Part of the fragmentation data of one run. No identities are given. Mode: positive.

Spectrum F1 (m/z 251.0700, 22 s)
strong (>30%): 251.070
medium (5-30%): 106.043 135.080 138.977 142.060 147.118 149.033 162.013 171.047 176.012 184.946 186.016 187.036 198.962 205.064 207.030 226.043 229.084

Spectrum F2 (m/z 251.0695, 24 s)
strong (>30%): 137.064 142.972 168.927 174.987 179.040 186.002 204.035 205.965 208.968 210.009 216.935 223.024 234.955 244.962

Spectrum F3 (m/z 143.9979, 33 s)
strong (>30%): 84.958 124.979 127.040 143.998
medium (5-30%): 85.029 102.971 104.008 109.011 118.941 120.026 120.981 132.002 133.976 134.026

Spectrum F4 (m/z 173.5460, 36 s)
strong (>30%): 171.042
medium (5-30%): 134.978 140.981 143.987 148.042 149.026 151.002 162.039 164.967
weak (<5%): 97.023 130.097 132.031 132.975 145.052 148.020 149.942 157.085 170.996

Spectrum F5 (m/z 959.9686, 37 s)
strong (>30%): 922.000 957.973 959.963
medium (5-30%): 332.227 341.942 431.952 451.941 452.410 594.168 616.921 663.845 677.970 693.882 776.220 789.974 844.347 922.983 949.972

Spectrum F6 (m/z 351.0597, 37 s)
strong (>30%): 160.078 322.134 349.138 351.065
medium (5-30%): 98.980 112.050 122.953 143.010 148.078 185.021 230.880 235.105 264.043 305.053 310.109 310.132 323.061 341.066

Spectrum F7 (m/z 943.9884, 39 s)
strong (>30%): 943.990
medium (5-30%): 81.071 137.152 205.193 482.732 509.179 606.699 612.332 638.725 657.372 665.028 665.204 732.866 737.774 792.845 800.705 940.994 941.615

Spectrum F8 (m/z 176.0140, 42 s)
strong (>30%): 150.015 153.952 158.002 162.965 176.015
medium (5-30%): 84.960 106.972 125.000 128.952 132.004 148.974 170.956

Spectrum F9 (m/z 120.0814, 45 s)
strong (>30%): 120.083
medium (5-30%): 78.980 96.995 97.995 102.969 103.057 105.047 109.029

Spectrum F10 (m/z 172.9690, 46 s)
strong (>30%): 84.959 125.987 143.996 150.016 151.015 162.006 170.045
medium (5-30%): 101.021 134.023 136.926 138.971 148.019 149.067 154.967 171.040

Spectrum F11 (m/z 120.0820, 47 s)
strong (>30%): 120.082
medium (5-30%): 78.984 96.998 102.013 115.003

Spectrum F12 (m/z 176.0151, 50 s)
strong (>30%): 117.935 135.980 138.952 155.031 155.979 156.957 158.006 161.041 163.964 170.043 176.015
medium (5-30%): 84.958 116.977 118.914 129.019 148.980 150.022 172.972

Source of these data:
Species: Citrus sinensis
Instrument: maXis 4G
Preparation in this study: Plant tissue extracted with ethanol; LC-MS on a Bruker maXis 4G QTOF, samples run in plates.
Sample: health: Survivor; material: Budwood; genotype: rootstock: Swingle; strain: Hamlin; hlb disease rating: 1
Project: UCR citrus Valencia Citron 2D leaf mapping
